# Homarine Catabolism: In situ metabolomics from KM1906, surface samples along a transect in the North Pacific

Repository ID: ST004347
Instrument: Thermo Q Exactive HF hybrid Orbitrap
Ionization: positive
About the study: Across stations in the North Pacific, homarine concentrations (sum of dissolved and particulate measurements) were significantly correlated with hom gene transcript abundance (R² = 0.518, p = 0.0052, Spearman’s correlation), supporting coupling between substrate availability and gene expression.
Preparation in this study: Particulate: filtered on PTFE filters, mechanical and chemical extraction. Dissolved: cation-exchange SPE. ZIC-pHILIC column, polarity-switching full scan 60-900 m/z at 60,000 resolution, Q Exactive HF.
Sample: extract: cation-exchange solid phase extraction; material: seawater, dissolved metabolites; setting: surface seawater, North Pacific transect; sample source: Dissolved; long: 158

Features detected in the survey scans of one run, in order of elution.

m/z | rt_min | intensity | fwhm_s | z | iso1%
392.961 | 8.83 | 1.5e4 | 7 | - | -
445.165 | 8.85 | 2.5e4 | 22 | - | -
117.103 | 8.85 | 2.3e4 | 72 | - | -
229.082 | 8.85 | 2.2e4 | 19 | - | -
198.185 | 8.85 | 1.8e4 | 171 | - | -
425.268 | 8.85 | 1.7e4 | 4 | - | -
230.065 | 8.85 | 1.6e4 | 36 | - | -
167.057 | 8.86 | 4.4e4 | 17 | - | -
168.946 | 8.86 | 3.6e4 | 34 | - | -
188.027 | 8.86 | 2.1e4 | 34 | - | -
136.062 | 8.86 | 2.0e4 | 68 | - | -
248.164 | 8.86 | 1.6e4 | 67 | - | -
164.982 | 8.86 | 1.6e4 | 35 | - | -
101.080 | 8.86 | 1.5e4 | 26 | - | -
279.903 | 8.88 | 2.6e4 | 35 | - | -
115.087 | 8.88 | 2.1e4 | 35 | - | -
117.139 | 8.88 | 1.6e4 | 22 | - | -
110.060 | 8.89 | 2.1e4 | 159 | - | -
477.869 | 8.89 | 1.6e4 | 19 | - | -
154.050 | 8.91 | 6.1e4 | 15 | - | -
378.863 | 8.91 | 3.5e4 | 33 | - | -
107.090 | 8.91 | 3.0e4 | 12 | - | -
113.035 | 8.92 | 6.5e4 | 4 | - | -
335.978 | 8.92 | 4.4e4 | 29 | - | -
124.100 | 8.92 | 3.8e4 | 23 | - | -
235.042 | 8.92 | 2.0e4 | 20 | - | -
210.930 | 8.92 | 1.6e4 | 17 | - | -
144.928 | 8.94 | 4.5e4 | 38 | - | -
213.060 | 8.94 | 4.4e4 | 15 | - | -
255.021 | 8.94 | 2.2e4 | 9 | - | -
89.060 | 8.94 | 1.9e4 | 89 | - | -
202.922 | 8.94 | 1.8e4 | 35 | - | -
188.128 | 8.94 | 1.8e4 | 42 | - | -
356.881 | 8.96 | 8.5e4 | 36 | - | -
95.050 | 8.96 | 8.4e4 | 114 | - | -
127.050 | 8.96 | 3.2e4 | 18 | - | -
234.918 | 8.96 | 2.8e4 | 35 | - | -
224.128 | 8.96 | 2.6e4 | 19 | - | -
166.975 | 8.96 | 2.2e4 | 18 | - | -
280.900 | 8.96 | 2.1e4 | 26 | - | -
353.906 | 8.96 | 2.0e4 | 8 | - | -
145.097 | 8.96 | 1.9e4 | 100 | - | -
130.134 | 8.96 | 1.8e4 | 26 | - | -
680.481 | 8.96 | 1.7e4 | 16 | - | -
217.045 | 8.96 | 1.5e4 | 9 | - | -
129.066 | 8.96 | 1.5e4 | 24 | - | -
338.870 | 8.97 | 3.3e4 | 34 | - | -
148.112 | 8.97 | 2.3e4 | 235 | - | -
205.947 | 8.99 | 2.2e4 | 16 | - | -
291.069 | 8.99 | 1.7e4 | 38 | - | -
154.059 | 8.99 | 1.6e4 | 22 | - | -
188.032 | 8.99 | 1.5e4 | 15 | - | -
240.918 | 9.00 | 3.5e4 | 33 | - | -
194.103 | 9.00 | 2.8e4 | 24 | - | -
340.349 | 9.00 | 1.9e4 | 58 | - | -
199.127 | 9.00 | 1.5e4 | 11 | - | -
78.956 | 9.02 | 2.0e4 | 38 | - | -
160.023 | 9.02 | 1.9e4 | 28 | - | -
170.154 | 9.02 | 1.6e4 | 44 | - | -
139.112 | 9.02 | 1.6e4 | 29 | - | -
242.223 | 9.02 | 1.5e4 | 11 | - | -
161.983 | 9.03 | 1.9e4 | 17 | - | -
438.830 | 9.03 | 1.9e4 | 31 | - | -
203.956 | 9.03 | 1.7e4 | 21 | - | -
98.091 | 9.03 | 1.5e4 | 21 | - | -
314.147 | 9.05 | 1.9e4 | 118 | - | -
217.159 | 9.05 | 1.6e4 | 7 | - | -
129.077 | 9.05 | 1.5e4 | 32 | - | -
100.040 | 9.06 | 5.2e4 | 20 | - | -
416.848 | 9.06 | 3.5e4 | 35 | - | -
395.053 | 9.06 | 2.8e4 | 16 | - | -
96.958 | 9.06 | 2.0e4 | 25 | - | -
319.055 | 9.06 | 1.9e4 | 24 | - | -
246.099 | 9.06 | 1.7e4 | 10 | - | -
275.104 | 9.06 | 1.7e4 | 13 | - | -
208.170 | 9.06 | 1.7e4 | 10 | - | -
381.298 | 9.06 | 1.6e4 | 10 | - | -
337.330 | 9.06 | 1.5e4 | 8 | - | -
225.135 | 9.06 | 1.5e4 | 14 | - | -
195.000 | 9.08 | 4.6e4 | 17 | - | -
294.973 | 9.08 | 2.8e4 | 18 | - | -
332.186 | 9.08 | 1.9e4 | 69 | - | -
148.039 | 9.08 | 1.9e4 | 23 | - | -
141.955 | 9.08 | 1.9e4 | 7 | - | -
117.074 | 9.08 | 1.7e4 | 17 | - | -
136.112 | 9.08 | 1.5e4 | 6 | - | -
300.885 | 9.10 | 5.0e4 | 33 | - | -
195.121 | 9.10 | 3.2e4 | 24 | - | -
118.050 | 9.10 | 2.5e4 | 17 | - | -
256.059 | 9.10 | 2.3e4 | 33 | - | -
224.992 | 9.10 | 2.3e4 | 12 | - | -
105.068 | 9.10 | 1.9e4 | 57 | - | -
167.079 | 9.10 | 1.7e4 | 9 | - | -
141.983 | 9.10 | 1.7e4 | 63 | - | -
226.211 | 9.10 | 1.5e4 | 19 | - | -
135.017 | 9.11 | 3.1e4 | 9 | - | -
182.048 | 9.11 | 2.8e4 | 64 | - | -
395.920 | 9.11 | 2.2e4 | 11 | - | -
162.929 | 9.11 | 2.1e4 | 24 | - | -
183.102 | 9.11 | 2.0e4 | 48 | - | -
115.076 | 9.11 | 1.9e4 | 67 | - | -
124.112 | 9.11 | 1.6e4 | 7 | - | -
105.068 | 9.11 | 1.5e4 | 26 | - | -
222.950 | 9.11 | 1.5e4 | 27 | - | -
275.928 | 9.11 | 1.5e4 | 28 | - | -
227.467 | 9.13 | 1.9e4 | 62 | - | -
355.935 | 9.13 | 1.5e4 | 31 | - | -
95.019 | 9.14 | 2.1e4 | 56 | - | -
357.880 | 9.14 | 2.0e4 | 29 | - | -
157.029 | 9.14 | 1.7e4 | 24 | - | -
171.102 | 9.14 | 1.6e4 | 11 | - | -
243.207 | 9.14 | 1.5e4 | 19 | - | -
137.984 | 9.16 | 3.3e4 | 32 | - | -
188.128 | 9.16 | 2.1e4 | 27 | - | -
128.107 | 9.16 | 2.0e4 | 227 | - | -
162.076 | 9.16 | 2.0e4 | 7 | - | -
213.160 | 9.16 | 1.8e4 | 97 | - | -
252.144 | 9.16 | 1.7e4 | 34 | - | -
168.066 | 9.16 | 1.6e4 | 18 | - | -
256.118 | 9.16 | 1.5e4 | 7 | - | -
144.081 | 9.16 | 1.5e4 | 23 | - | -
262.165 | 9.19 | 2.1e4 | 12 | - | -
111.081 | 9.19 | 2.0e4 | 181 | - | -
479.865 | 9.19 | 1.9e4 | 26 | - | -
147.081 | 9.19 | 1.9e4 | 123 | - | -
138.055 | 9.19 | 1.6e4 | 23 | - | -
140.021 | 9.19 | 1.5e4 | 14 | - | -
336.862 | 9.20 | 2.8e4 | 29 | - | -
149.094 | 9.20 | 1.7e4 | 10 | - | -
196.976 | 9.20 | 1.6e4 | 7 | - | -
113.060 | 9.20 | 1.5e4 | 31 | - | -
109.065 | 9.20 | 1.5e4 | 6 | - | -
84.081 | 9.22 | 1.5e4 | 16 | - | -
76.104 | 9.24 | 2.4e4 | 22 | - | -
199.097 | 9.24 | 1.6e4 | 13 | - | -
210.930 | 9.24 | 1.5e4 | 18 | - | -
294.033 | 9.25 | 4.8e4 | 27 | - | -
476.857 | 9.25 | 1.8e4 | 26 | - | -
311.905 | 9.25 | 1.7e4 | 25 | - | -
286.117 | 9.25 | 1.6e4 | 26 | - | -
113.043 | 9.25 | 1.6e4 | 11 | - | -
188.948 | 9.27 | 1.6e4 | 32 | - | -
193.134 | 9.28 | 2.5e4 | 17 | - | -
184.061 | 9.28 | 1.8e4 | 44 | - | -
163.039 | 9.28 | 1.8e4 | 10 | - | -
138.907 | 9.30 | 5.8e4 | 18 | - | -
349.995 | 9.30 | 4.9e4 | 22 | - | -
140.904 | 9.30 | 4.6e4 | 18 | - | -
351.991 | 9.30 | 3.2e4 | 22 | - | -
407.953 | 9.30 | 2.7e4 | 15 | - | -
289.176 | 9.30 | 1.7e4 | 66 | - | -
285.200 | 9.30 | 1.7e4 | 29 | - | -
212.165 | 9.30 | 1.6e4 | 92 | - | -
231.875 | 9.30 | 1.6e4 | 13 | - | -
196.865 | 9.31 | 3.7e4 | 19 | - | -
409.950 | 9.31 | 2.6e4 | 20 | - | -
520.356 | 9.31 | 2.0e4 | 15 | - | -
343.154 | 9.31 | 1.7e4 | 31 | - | -
154.086 | 9.31 | 1.7e4 | 22 | - | -
211.097 | 9.31 | 1.7e4 | 23 | - | -
198.862 | 9.33 | 4.2e4 | 19 | - | -
121.975 | 9.33 | 3.0e4 | 21 | - | -
256.821 | 9.33 | 2.9e4 | 17 | - | -
458.847 | 9.33 | 2.8e4 | 25 | - | -
156.984 | 9.33 | 2.7e4 | 21 | - | -
205.993 | 9.33 | 2.2e4 | 22 | - | -
234.134 | 9.33 | 2.2e4 | 60 | - | -
254.824 | 9.33 | 2.1e4 | 15 | - | -
136.112 | 9.33 | 1.7e4 | 24 | - | -
200.859 | 9.33 | 1.6e4 | 16 | - | -
137.082 | 9.33 | 1.6e4 | 19 | - | -
214.943 | 9.35 | 2.0e4 | 17 | - | -
126.092 | 9.35 | 1.6e4 | 21 | - | -
198.011 | 9.36 | 3.5e4 | 20 | - | -
456.883 | 9.36 | 1.8e4 | 47 | - | -
547.917 | 9.36 | 1.7e4 | 7 | - | -
680.481 | 9.36 | 1.6e4 | 42 | - | -
148.035 | 9.39 | 4.3e4 | 56 | - | -
152.071 | 9.39 | 4.0e4 | 23 | - | -
191.128 | 9.39 | 1.5e4 | 34 | - | -
161.067 | 9.41 | 4.7e4 | 18 | - | -
312.872 | 9.41 | 1.9e4 | 19 | - | -
516.805 | 9.41 | 1.8e4 | 19 | - | -
416.217 | 9.41 | 1.5e4 | 14 | - | -
216.940 | 9.41 | 1.5e4 | 11 | - | -
354.873 | 9.42 | 1.8e4 | 20 | - | -
258.818 | 9.42 | 1.7e4 | 13 | - | -
217.118 | 9.42 | 1.7e4 | 17 | - | -
115.051 | 9.42 | 1.6e4 | 30 | - | -
96.922 | 9.44 | 3.2e4 | 23 | - | -
473.898 | 9.44 | 1.9e4 | 16 | - | -
126.075 | 9.44 | 1.9e4 | 27 | - | -
130.134 | 9.44 | 1.5e4 | 37 | - | -
142.080 | 9.46 | 2.9e4 | 25 | - | -
226.107 | 9.47 | 3.8e4 | 87 | - | -
147.076 | 9.47 | 1.9e4 | 22 | - | -
278.893 | 9.47 | 1.8e4 | 26 | - | -
244.264 | 9.47 | 1.5e4 | 11 | - | -
244.118 | 9.49 | 4.8e4 | 110 | - | -
276.895 | 9.49 | 3.9e4 | 29 | - | -
